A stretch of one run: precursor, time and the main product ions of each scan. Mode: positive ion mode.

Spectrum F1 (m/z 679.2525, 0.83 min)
'365.135' '1.000',
'337.102' '0.735',
'366.138' '0.234',
'338.107' '0.182',
'339.107' '0.114',
'367.143' '0.057',
'163.084' '0.048',
'243.970' '0.044',
'547.161' '0.044',
'596.216' '0.044'

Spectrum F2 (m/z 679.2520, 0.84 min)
'365.134' '1.000',
'337.104' '0.686',
'366.139' '0.461',
'338.103' '0.215',
'367.137' '0.117',
'418.049' '0.056',
'134.079' '0.052',
'353.128' '0.050',
'176.982' '0.048',
'225.150' '0.048'

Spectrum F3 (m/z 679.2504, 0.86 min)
'365.134' '1.000',
'337.102' '0.448',
'366.136' '0.243',
'338.106' '0.200',
'367.143' '0.091',
'105.038' '0.057',
'136.129' '0.052',
'210.995' '0.048',
'146.060' '0.043',
'338.194' '0.041'

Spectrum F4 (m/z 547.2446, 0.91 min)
'205.097' '1.000',
'337.102' '0.382',
'146.060' '0.333',
'338.102' '0.240',
'188.071' '0.217',
'189.071' '0.176',
'365.133' '0.139',
'206.096' '0.120',
'118.063' '0.116',
'144.077' '0.105'

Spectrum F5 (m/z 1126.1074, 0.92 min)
'188.069' '1.000',
'205.096' '0.756',
'922.009' '0.538',
'189.074' '0.267',
'206.101' '0.214',
'146.058' '0.202',
'923.008' '0.195',
'789.980' '0.176',
'889.168' '0.115',
'205.056' '0.107'

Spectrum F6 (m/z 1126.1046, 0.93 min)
'205.095' '1.000',
'188.068' '0.907',
'922.009' '0.384',
'146.058' '0.283',
'159.091' '0.184',
'189.070' '0.149',
'923.007' '0.125',
'206.096' '0.091',
'224.986' '0.069',
'707.651' '0.067'

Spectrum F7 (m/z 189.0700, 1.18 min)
'146.058' '1.000',
'115.052' '0.409',
'118.065' '0.341',
'144.078' '0.256',
'142.065' '0.202',
'117.057' '0.190',
'170.059' '0.162',
'91.054' '0.136',
'189.071' '0.131',
'143.071' '0.122'

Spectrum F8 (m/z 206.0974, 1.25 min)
'188.070' '1.000',
'146.059' '0.370',
'189.073' '0.167',
'118.065' '0.162',
'115.054' '0.146',
'117.056' '0.107',
'142.064' '0.094',
'143.071' '0.084',
'159.090' '0.075',
'144.081' '0.068'

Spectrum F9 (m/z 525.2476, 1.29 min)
'365.135' '1.000',
'366.135' '0.252',
'338.108' '0.148',
'367.139' '0.148',
'235.084' '0.108',
'523.318' '0.096',
'268.164' '0.088',
'323.154' '0.088',
'140.985' '0.084',
'225.111' '0.084'

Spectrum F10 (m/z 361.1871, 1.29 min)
'163.074' '1.000',
'105.032' '0.390',
'164.075' '0.211',
'230.114' '0.115',
'127.100' '0.056',
'272.138' '0.054',
'201.110' '0.052',
'165.076' '0.050',
'130.026' '0.048',
'341.087' '0.046'

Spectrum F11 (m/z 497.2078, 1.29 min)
'337.104' '1.000',
'338.107' '0.237',
'365.130' '0.171',
'213.193' '0.067',
'348.184' '0.064',
'183.112' '0.059',
'357.160' '0.059',
'366.130' '0.059',
'477.274' '0.059',
'166.920' '0.056'

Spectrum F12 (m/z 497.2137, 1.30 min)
'337.103' '1.000',
'365.136' '0.201',
'338.110' '0.108',
'205.095' '0.105',
'173.042' '0.083',
'307.083' '0.083',
'323.161' '0.080',
'377.239' '0.080',
'261.115' '0.076',
'256.053' '0.073'

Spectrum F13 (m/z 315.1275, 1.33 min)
'149.059' '1.000',
'105.033' '0.264',
'177.090' '0.228',
'157.083' '0.198',
'150.062' '0.120',
'313.158' '0.080',
'208.108' '0.051',
'215.022' '0.051',
'136.071' '0.049',
'106.034' '0.046'

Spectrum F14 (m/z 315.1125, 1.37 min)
'149.058' '1.000',
'105.033' '0.183',
'177.092' '0.129',
'150.063' '0.092',
'313.162' '0.078',
'159.077' '0.038',
'233.110' '0.037',
'106.036' '0.034',
'228.155' '0.034',
'128.070' '0.033'

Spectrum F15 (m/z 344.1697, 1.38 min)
'163.074' '1.000',
'183.098' '0.430',
'105.033' '0.303',
'164.078' '0.116',
'106.035' '0.071',
'182.085' '0.070',
'165.082' '0.063',
'212.108' '0.044',
'152.055' '0.041',
'192.068' '0.041'

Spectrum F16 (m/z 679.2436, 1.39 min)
'365.134' '1.000',
'337.103' '0.625',
'366.137' '0.273',
'338.104' '0.136',
'367.142' '0.056',
'362.122' '0.052',
'410.945' '0.043',
'364.001' '0.041',
'447.101' '0.041',
'597.173' '0.041'

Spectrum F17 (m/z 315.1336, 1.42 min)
'149.058' '1.000',
'105.032' '0.295',
'177.090' '0.206',
'313.161' '0.092',
'150.060' '0.089',
'106.035' '0.069',
'178.090' '0.060',
'151.069' '0.044',
'251.070' '0.044',
'281.246' '0.039'

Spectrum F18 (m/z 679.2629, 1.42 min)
'365.135' '1.000',
'337.104' '0.718',
'366.138' '0.278',
'338.107' '0.236',
'367.139' '0.149',
'355.111' '0.071',
'243.024' '0.061',
'582.582' '0.061',
'189.979' '0.052',
'240.092' '0.052'

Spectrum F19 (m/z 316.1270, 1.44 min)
'149.059' '1.000',
'105.032' '0.508',
'177.090' '0.276',
'150.061' '0.176',
'176.972' '0.054',
'157.080' '0.050',
'246.052' '0.050',
'151.063' '0.046',
'254.145' '0.046',
'297.169' '0.040'

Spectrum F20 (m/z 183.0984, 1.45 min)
'183.098' '1.000',
'141.959' '0.129',
'97.967' '0.111',
'181.084' '0.081',
'165.086' '0.066',
'95.048' '0.056',
'113.964' '0.051',
'109.059' '0.046',
'149.096' '0.046',
'105.066' '0.043'

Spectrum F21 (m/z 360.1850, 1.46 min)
'163.075' '1.000',
'105.032' '0.301',
'164.077' '0.187',
'199.057' '0.101',
'165.081' '0.073',
'183.096' '0.056',
'249.093' '0.046',
'209.059' '0.043',
'245.089' '0.043',
'321.127' '0.041'

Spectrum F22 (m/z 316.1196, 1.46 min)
'149.059' '1.000',
'105.032' '0.222',
'150.063' '0.124',
'177.091' '0.088',
'106.037' '0.071',
'178.093' '0.051',
'116.977' '0.048',
'160.009' '0.046',
'297.172' '0.046',
'179.095' '0.041'

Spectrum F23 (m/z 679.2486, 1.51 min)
'365.134' '1.000',
'337.102' '0.570',
'366.138' '0.250',
'338.104' '0.188',
'237.070' '0.050',
'374.145' '0.046',
'600.048' '0.046',
'367.134' '0.045',
'488.563' '0.045',
'337.027' '0.043'

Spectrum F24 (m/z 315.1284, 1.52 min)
'149.058' '1.000',
'105.033' '0.314',
'177.088' '0.234',
'178.094' '0.093',
'150.063' '0.067',
'313.163' '0.058',
'270.104' '0.047',
'293.182' '0.047',
'127.114' '0.045',
'176.987' '0.045'

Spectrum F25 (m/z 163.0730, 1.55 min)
'105.032' '1.000',
'163.074' '0.728',
'134.941' '0.076',
'146.065' '0.073',
'118.046' '0.070',
'139.016' '0.070',
'106.033' '0.067',
'121.096' '0.064',
'139.049' '0.064',
'123.071' '0.061'

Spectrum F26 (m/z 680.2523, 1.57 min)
'365.136' '1.000',
'337.102' '0.831',
'366.137' '0.232',
'338.109' '0.138',
'367.150' '0.053',
'438.067' '0.053',
'488.049' '0.048',
'365.272' '0.041',
'677.640' '0.041',
'219.097' '0.039'

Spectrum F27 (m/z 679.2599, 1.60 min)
'365.134' '1.000',
'337.103' '0.790',
'366.137' '0.343',
'367.138' '0.082',
'338.105' '0.075',
'218.086' '0.057',
'651.556' '0.053',
'594.092' '0.047',
'597.737' '0.045',
'238.118' '0.043'

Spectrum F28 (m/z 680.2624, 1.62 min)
'365.134' '1.000',
'337.102' '0.522',
'366.137' '0.311',
'338.105' '0.126',
'339.107' '0.059',
'367.142' '0.056',
'637.315' '0.044',
'123.073' '0.039',
'188.069' '0.039',
'257.031' '0.038'

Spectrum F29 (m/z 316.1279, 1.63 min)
'149.058' '1.000',
'105.032' '0.191',
'150.062' '0.115',
'177.089' '0.110',
'149.096' '0.044',
'159.105' '0.039',
'163.076' '0.039',
'77.982' '0.037',
'106.036' '0.037',
'261.213' '0.037'

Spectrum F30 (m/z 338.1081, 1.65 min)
'338.107' '1.000',
'181.081' '0.311',
'219.073' '0.141',
'136.048' '0.117',
'140.075' '0.117',
'182.093' '0.117',
'298.160' '0.117',
'129.105' '0.112',
'295.051' '0.112',
'194.073' '0.107'

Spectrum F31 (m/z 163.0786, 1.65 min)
'105.033' '1.000',
'103.942' '0.167',
'124.989' '0.161',
'101.002' '0.148',
'138.047' '0.136',
'139.983' '0.136',
'143.996' '0.136',
'99.966' '0.130',
'132.020' '0.130',
'145.954' '0.130'

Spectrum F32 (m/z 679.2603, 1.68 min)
'365.134' '1.000',
'337.104' '0.545',
'366.138' '0.333',
'338.106' '0.137',
'367.139' '0.109',
'383.093' '0.037',
'524.715' '0.037',
'238.090' '0.033',
'630.288' '0.033',
'324.128' '0.032'

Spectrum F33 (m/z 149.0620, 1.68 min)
'149.058' '1.000',
'105.031' '0.460',
'132.004' '0.118',
'130.008' '0.072',
'107.050' '0.066',
'128.023' '0.066',
'108.032' '0.063',
'133.006' '0.063',
'106.063' '0.060',
'130.042' '0.060'

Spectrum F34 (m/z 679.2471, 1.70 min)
'365.134' '1.000',
'337.104' '0.450',
'366.138' '0.157',
'338.108' '0.130',
'254.995' '0.042',
'367.134' '0.041',
'365.225' '0.039',
'286.022' '0.038',
'366.748' '0.036',
'383.096' '0.036'

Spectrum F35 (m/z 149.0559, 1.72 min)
'149.058' '1.000',
'105.031' '0.281',
'147.061' '0.077',
'106.037' '0.069',
'133.881' '0.066',
'116.984' '0.061',
'132.000' '0.061',
'138.061' '0.061',
'97.990' '0.058',
'115.071' '0.058'

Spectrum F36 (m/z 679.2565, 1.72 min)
'365.133' '1.000',
'337.102' '0.588',
'366.136' '0.212',
'338.105' '0.089',
'367.136' '0.058',
'653.712' '0.051',
'236.125' '0.047',
'498.118' '0.044',
'105.038' '0.040',
'675.799' '0.040'

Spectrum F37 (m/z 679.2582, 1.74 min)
'365.133' '1.000',
'337.102' '0.458',
'366.138' '0.299',
'338.104' '0.105',
'105.031' '0.036',
'437.011' '0.036',
'353.196' '0.034',
'677.640' '0.034',
'214.000' '0.033',
'338.031' '0.033'

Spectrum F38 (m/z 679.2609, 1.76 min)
'365.132' '1.000',
'337.104' '0.480',
'366.136' '0.473',
'338.103' '0.167',
'367.150' '0.063',
'677.624' '0.047',
'243.083' '0.044',
'283.109' '0.039',
'581.147' '0.039',
'178.998' '0.037'

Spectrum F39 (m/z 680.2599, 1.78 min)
'365.134' '1.000',
'337.103' '0.612',
'366.136' '0.180',
'338.107' '0.103',
'367.140' '0.072',
'582.140' '0.032',
'678.556' '0.027',
'269.041' '0.023',
'339.114' '0.023',
'377.162' '0.023'

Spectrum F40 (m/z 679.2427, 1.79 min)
'365.133' '1.000',
'337.101' '0.672',
'366.139' '0.216',
'338.109' '0.180',
'367.139' '0.078',
'106.036' '0.042',
'325.079' '0.042',
'368.013' '0.039',
'339.105' '0.037',
'566.564' '0.037'

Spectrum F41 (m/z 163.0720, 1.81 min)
'105.032' '1.000',
'163.074' '0.691',
'106.036' '0.234',
'123.081' '0.091',
'130.042' '0.069',
'136.960' '0.069',
'137.061' '0.069',
'142.035' '0.069',
'144.003' '0.069',
'98.966' '0.063'

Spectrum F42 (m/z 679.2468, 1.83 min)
'365.134' '1.000',
'337.102' '0.713',
'366.138' '0.374',
'338.106' '0.148',
'367.137' '0.081',
'389.030' '0.054',
'123.073' '0.049',
'303.086' '0.047',
'547.068' '0.047',
'674.135' '0.047'

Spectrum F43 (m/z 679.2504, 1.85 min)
'365.133' '1.000',
'337.101' '0.651',
'366.137' '0.262',
'338.106' '0.150',
'303.127' '0.048',
'660.048' '0.040',
'436.093' '0.039',
'151.061' '0.037',
'164.078' '0.036',
'523.281' '0.036'

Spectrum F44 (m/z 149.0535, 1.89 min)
'105.032' '1.000',
'131.999' '0.915',
'123.080' '0.851',
'115.080' '0.596',
'111.028' '0.532',
'104.005' '0.489',
'108.030' '0.447',
'122.076' '0.447',
'147.100' '0.447',
'107.038' '0.425'

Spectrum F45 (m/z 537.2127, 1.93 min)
'337.104' '1.000',
'338.110' '0.230',
'225.109' '0.182',
'339.110' '0.162',
'163.196' '0.108',
'410.184' '0.098',
'252.010' '0.088',
'534.166' '0.088',
'291.090' '0.084',
'321.925' '0.084'

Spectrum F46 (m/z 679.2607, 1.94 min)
'365.134' '1.000',
'337.103' '0.557',
'366.137' '0.277',
'338.107' '0.179',
'367.140' '0.120',
'139.036' '0.067',
'339.105' '0.057',
'291.080' '0.039',
'389.097' '0.038',
'409.045' '0.038'

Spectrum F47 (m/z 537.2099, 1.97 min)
'337.103' '1.000',
'338.107' '0.293',
'365.133' '0.150',
'225.106' '0.085',
'383.159' '0.070',
'196.981' '0.065',
'380.195' '0.063',
'155.081' '0.061',
'339.133' '0.061',
'366.137' '0.061'

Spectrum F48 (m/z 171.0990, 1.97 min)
'171.098' '1.000',
'169.049' '0.705',
'141.054' '0.502',
'126.032' '0.306',
'109.028' '0.283',
'123.081' '0.134',
'111.008' '0.096',
'132.004' '0.096',
'153.089' '0.088',
'155.103' '0.088'

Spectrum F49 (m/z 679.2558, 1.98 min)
'365.136' '1.000',
'337.104' '0.709',
'366.137' '0.304',
'338.109' '0.114',
'367.140' '0.076',
'339.103' '0.056',
'625.541' '0.042',
'618.860' '0.040',
'334.146' '0.039',
'291.154' '0.036'

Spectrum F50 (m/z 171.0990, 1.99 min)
'141.053' '1.000',
'169.049' '0.845',
'171.098' '0.412',
'126.029' '0.227',
'111.006' '0.143',
'107.085' '0.137',
'109.027' '0.137',
'127.037' '0.116',
'97.061' '0.081',
'142.058' '0.081'

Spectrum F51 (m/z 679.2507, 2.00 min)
'365.134' '1.000',
'337.102' '0.607',
'366.139' '0.313',
'338.104' '0.098',
'339.109' '0.053',
'175.072' '0.035',
'321.141' '0.033',
'437.102' '0.033',
'674.027' '0.033',
'584.608' '0.031'

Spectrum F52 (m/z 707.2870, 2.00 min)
'365.134' '1.000',
'366.137' '0.265',
'367.139' '0.147',
'163.071' '0.077',
'427.097' '0.072',
'579.136' '0.064',
'187.039' '0.054',
'676.099' '0.054',
'151.037' '0.052',
'243.100' '0.048'

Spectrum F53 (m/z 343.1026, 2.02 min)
'163.074' '1.000',
'105.032' '0.596',
'181.046' '0.147',
'193.045' '0.145',
'106.034' '0.137',
'164.075' '0.107',
'165.052' '0.075',
'141.117' '0.062',
'151.079' '0.060',
'325.104' '0.060'

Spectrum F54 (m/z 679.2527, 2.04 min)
'365.134' '1.000',
'337.103' '0.664',
'366.137' '0.288',
'338.105' '0.122',
'367.144' '0.081',
'129.105' '0.047',
'676.760' '0.045',
'139.037' '0.044',
'670.818' '0.044',
'367.262' '0.041'

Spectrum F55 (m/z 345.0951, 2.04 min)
'163.074' '1.000',
'105.033' '0.597',
'193.046' '0.164',
'164.076' '0.149',
'106.036' '0.124',
'181.047' '0.122',
'327.077' '0.117',
'165.053' '0.077',
'147.040' '0.073',
'325.091' '0.073'

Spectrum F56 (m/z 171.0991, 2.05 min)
'171.098' '1.000',
'141.053' '0.233',
'169.048' '0.136',
'126.030' '0.075',
'109.028' '0.044',
'142.057' '0.023',
'111.038' '0.020',
'154.028' '0.019',
'150.011' '0.016',
'151.038' '0.016'

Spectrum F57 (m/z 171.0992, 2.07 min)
'171.098' '1.000',
'141.054' '0.142',
'169.047' '0.089',
'109.028' '0.033',
'111.008' '0.020',
'155.110' '0.018',
'126.030' '0.017',
'110.034' '0.016',
'125.060' '0.015',
'142.057' '0.013'

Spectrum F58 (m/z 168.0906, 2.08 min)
'168.089' '1.000',
'149.116' '0.882',
'141.054' '0.391',
'111.007' '0.262',
'131.106' '0.171',
'150.119' '0.129',
'117.085' '0.120',
'147.032' '0.096',
'126.031' '0.078',
'132.110' '0.073'

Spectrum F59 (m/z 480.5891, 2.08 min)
'480.585' '1.000',
'253.092' '0.157',
'129.101' '0.112',
'352.165' '0.100',
'351.171' '0.096',
'126.052' '0.080',
'475.240' '0.072',
'478.433' '0.063',
'371.097' '0.061',
'476.947' '0.061'

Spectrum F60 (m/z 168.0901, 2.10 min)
'168.089' '1.000',
'149.116' '0.792',
'117.090' '0.349',
'126.031' '0.266',
'141.050' '0.208',
'131.105' '0.184',
'111.007' '0.167',
'123.043' '0.167',
'125.058' '0.146',
'150.117' '0.134'

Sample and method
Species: Homo sapiens
Mass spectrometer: maXis
Study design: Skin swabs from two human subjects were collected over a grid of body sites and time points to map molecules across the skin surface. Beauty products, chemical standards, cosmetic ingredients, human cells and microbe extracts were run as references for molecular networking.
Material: skin swab
Data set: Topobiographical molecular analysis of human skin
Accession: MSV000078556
